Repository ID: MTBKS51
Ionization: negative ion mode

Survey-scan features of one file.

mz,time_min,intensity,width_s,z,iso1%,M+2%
431.191,4.03,3.5e2,3,-,-,-
385.187,4.03,2.2e2,3,-,-,-
389.125,4.03,1.4e2,4,-,-,-
193.052,4.03,8.4e1,4,-,-,-
352.104,4.03,7.4e1,3,-,-,-
369.082,4.05,5.7e2,3,1,20,-
505.172,4.05,2.3e2,3,1,32,-
879.337,4.07,5.2e1,4,-,-,-
755.205,4.11,1.3e2,4,-,-,-
469.080,4.12,6.2e1,3,-,-,-
648.162,4.15,5.6e2,4,2,65,-
567.139,4.15,7.9e1,4,2,51,-
649.677,4.15,5.5e1,4,-,-,-
1341.340,4.16,5.2e2,3,1,68,29
825.248,4.16,3.6e2,3,1,37,-
657.169,4.16,7.5e1,5,2,67,-
572.586,4.16,4.8e1,3,-,-,-
369.084,4.17,3.3e2,4,1,15,-
460.133,4.17,2.3e2,3,-,-,-
352.108,4.17,1.3e2,4,-,-,-
1359.365,4.17,7.7e1,4,1,79,-
209.046,4.20,5.9e1,3,-,-,-
647.067,4.25,6.1e1,3,-,-,-
593.145,4.26,3.6e3,3,-,-,-
594.155,4.26,1.1e3,3,1,26,6
389.132,4.26,6.1e1,4,-,-,-
693.078,4.27,1.2e2,3,-,-,-
646.059,4.27,8.3e1,3,-,-,-
1187.305,4.27,7.6e1,3,-,-,-
825.244,4.27,7.3e1,3,-,-,-
322.097,4.27,6.5e1,3,-,-,-
915.279,4.28,1.9e2,4,1,54,-
335.048,4.28,8.1e1,6,-,-,-
420.035,4.29,2.5e2,4,1,34,-
235.118,4.29,2.3e2,4,-,-,-
421.047,4.29,9.2e1,5,1,23,-
610.168,4.29,7.0e1,3,-,-,-
101.025,4.29,6.8e1,4,-,-,-
667.208,4.29,6.7e1,3,1,50,-
161.045,4.30,5.5e1,5,-,-,-
1359.355,4.32,8.4e1,3,1,75,-
535.195,4.33,1.3e2,4,-,-,-
623.161,4.34,7.8e1,3,-,-,-
753.225,4.37,7.2e2,4,1,37,-
852.142,4.37,6.9e1,4,1,77,-
385.189,4.39,2.5e2,3,-,-,-
530.113,4.39,1.2e2,4,-,-,-
402.090,4.41,6.0e1,3,-,-,-
521.206,4.44,7.6e1,4,-,-,-
329.143,4.44,5.1e1,3,-,-,-
419.136,4.44,4.8e1,3,-,-,-
797.324,4.46,1.3e2,2,-,-,-
813.317,4.48,8.0e1,4,-,-,-
578.981,4.51,1.4e2,4,-,-,-
358.032,4.51,6.6e1,4,-,-,-
532.982,4.51,4.8e1,4,-,-,-
477.049,4.52,3.6e3,3,-,-,-
478.063,4.52,9.8e2,4,-,-,-
481.063,4.52,9.3e2,4,-,-,-
447.051,4.52,7.6e2,3,-,-,-
479.062,4.52,7.5e2,3,-,-,-
482.065,4.52,6.0e2,4,1,21,-
509.057,4.52,1.6e2,5,-,-,-
1011.054,4.52,7.9e1,3,-,-,-
543.059,4.52,7.3e1,4,-,-,-
446.043,4.52,1.0e3,3,-,-,-
448.068,4.52,5.4e2,4,-,-,-
575.984,4.52,1.4e2,3,1,43,-
464.077,4.53,1.4e2,5,1,24,-
431.192,4.57,6.3e2,3,1,23,-
485.113,4.57,1.1e2,3,-,-,-
530.106,4.57,2.4e2,4,1,28,-
753.226,4.58,2.1e2,5,1,44,13
577.148,4.61,4.0e3,3,-,-,-
578.159,4.61,1.3e3,4,1,26,5
676.078,4.61,2.8e2,4,-,-,-
677.082,4.61,2.2e2,4,1,34,26
1156.328,4.61,4.8e1,2,-,-,-
795.241,4.62,4.9e1,3,-,-,-
959.370,4.63,4.6e1,5,-,-,-
565.196,4.66,1.6e2,3,1,33,10
521.202,4.69,2.6e2,4,1,32,-
359.151,4.69,1.1e2,4,1,24,-
620.117,4.69,7.5e1,5,-,-,-
329.139,4.70,1.9e2,4,-,-,-
855.329,4.78,6.1e1,3,-,-,-
717.281,4.79,9.9e1,8,-,-,-
533.166,4.79,8.9e1,4,1,25,-
753.228,4.81,1.8e2,5,1,37,-
389.125,4.81,1.0e2,4,-,-,-
1375.359,4.83,5.2e1,6,-,-,-
456.001,4.88,1.2e2,6,-,-,-
510.196,4.88,1.0e2,5,1,32,-
1126.074,4.89,5.3e1,3,-,-,-
732.060,4.90,2.5e3,5,1,63,21
223.039,4.90,2.4e3,3,-,-,-
224.065,4.90,8.2e2,6,-,-,-
737.075,4.90,1.5e2,8,1,33,29
702.121,4.90,1.2e2,4,-,-,-
1077.157,4.90,6.6e1,3,-,-,-
239.061,4.90,6.5e1,3,-,-,-
339.070,4.90,1.7e3,3,1,19,-
679.148,4.90,1.0e3,4,1,31,8
164.042,4.90,9.2e2,5,-,-,-
438.997,4.90,5.0e2,5,1,29,-
208.035,4.90,4.8e2,5,-,-,-
179.070,4.90,4.4e2,5,1,14,-
223.416,4.90,3.4e2,3,-,-,-
701.133,4.90,2.7e2,3,-,-,-
1073.151,4.90,2.4e2,4,1,52,54
225.063,4.90,2.1e2,5,-,-,-
149.024,4.90,1.6e2,9,1,15,-
223.513,4.90,1.5e2,3,-,-,-
702.125,4.90,1.0e2,8,-,-,-
338.068,4.90,1.0e2,5,-,-,-
1017.221,4.90,8.5e1,2,1,46,-
309.106,4.90,8.4e1,3,-,-,-
147.045,4.90,7.0e1,3,-,-,-
649.178,4.90,6.4e1,4,-,-,-
718.117,4.90,6.3e1,7,-,-,-
807.317,4.90,6.0e1,5,-,-,-
238.053,4.90,5.7e1,4,-,-,-
748.070,4.90,5.5e1,6,1,52,-
677.131,4.91,3.8e3,5,1,35,-
427.103,4.91,6.7e2,9,1,26,-
703.109,4.91,5.2e2,5,1,32,11
222.054,4.91,2.6e2,4,-,-,-
517.137,4.91,2.5e2,9,1,37,-
401.126,4.91,2.2e2,8,-,-,-
1071.142,4.91,1.7e2,4,1,68,-
711.147,4.91,1.5e2,3,1,30,12
728.073,4.91,1.4e2,9,1,62,-
165.053,4.91,1.4e2,7,-,-,-
665.136,4.91,1.2e2,8,1,28,-
178.063,4.91,9.4e1,8,-,-,-
166.063,4.91,7.9e1,3,-,-,-
163.041,4.91,6.8e1,4,-,-,-
1041.188,4.91,6.1e1,3,-,-,-
807.307,4.91,5.5e1,3,-,-,-
764.057,4.91,4.8e1,3,-,-,-
730.053,4.92,5.5e2,10,-,-,-
731.057,4.92,4.2e2,10,-,-,-
561.124,4.92,1.6e2,5,-,-,-
445.115,4.92,1.4e2,9,-,-,-
717.105,4.92,1.0e2,6,-,-,-
695.146,4.92,9.8e1,6,1,42,-
748.056,4.92,5.6e1,4,-,-,-
1093.300,4.92,5.1e1,5,-,-,-
440.997,4.93,6.3e1,7,-,-,-
357.141,4.93,5.7e1,6,-,-,-
741.074,4.93,4.8e1,6,1,69,-
483.995,4.94,2.6e2,6,-,-,-
455.043,4.94,5.1e1,5,-,-,-
395.010,4.95,6.6e1,4,-,-,-
533.171,4.97,6.9e1,4,1,34,-
392.991,4.97,5.7e1,6,-,-,-
223.050,4.98,1.5e3,4,-,-,-
133.013,4.98,1.0e3,9,1,6,3
164.044,4.98,7.6e2,6,-,-,-
420.985,4.98,9.7e1,4,-,-,-
526.010,4.98,9.0e1,3,-,-,-
728.063,4.98,8.2e1,5,-,-,-
785.994,4.98,4.7e1,4,-,-,-
115.002,4.99,3.9e2,5,-,-,-
165.052,4.99,1.2e2,5,-,-,-
526.001,4.99,9.7e1,3,-,-,-
1126.075,4.99,8.6e1,3,1,64,-
422.002,4.99,7.9e1,4,-,-,-
187.942,5.01,5.4e1,6,-,-,-
463.948,5.01,4.9e1,4,-,-,-
357.135,5.06,1.7e2,5,1,30,-
519.187,5.07,9.6e1,5,-,-,-
753.225,5.07,5.5e1,9,1,46,-
498.165,5.07,4.6e1,4,-,-,-
389.125,5.08,5.0e1,7,-,-,-
207.031,5.11,9.7e1,5,-,-,-
119.049,5.12,5.7e1,3,-,-,-
469.208,5.14,8.9e1,4,-,-,-
979.353,5.23,7.4e1,6,1,52,-
462.088,5.28,1.8e3,3,-,-,-
478.087,5.28,7.7e2,4,1,19,18
463.098,5.28,3.9e2,4,-,-,-
753.230,5.28,5.4e1,4,1,45,-
500.156,5.28,4.6e1,6,-,-,-
465.094,5.29,7.1e1,4,-,-,-
501.160,5.29,4.9e1,4,-,-,-
678.140,5.29,5.2e1,7,-,-,-
419.140,5.32,6.0e1,5,-,-,-
837.328,5.37,1.0e2,6,1,52,19
821.328,5.38,8.1e1,3,1,65,-
500.156,5.40,7.0e1,5,-,-,-
591.165,5.43,3.1e3,5,-,-,-
592.176,5.43,1.0e3,5,1,24,5
223.065,5.43,8.5e1,5,-,-,-
1237.263,5.43,5.8e1,3,-,-,-
385.140,5.43,5.1e1,3,-,-,-
736.096,5.44,2.1e2,5,1,38,-
691.094,5.44,1.8e2,5,1,39,39
367.108,5.44,5.1e1,5,-,-,-
693.107,5.47,5.4e1,4,-,-,-
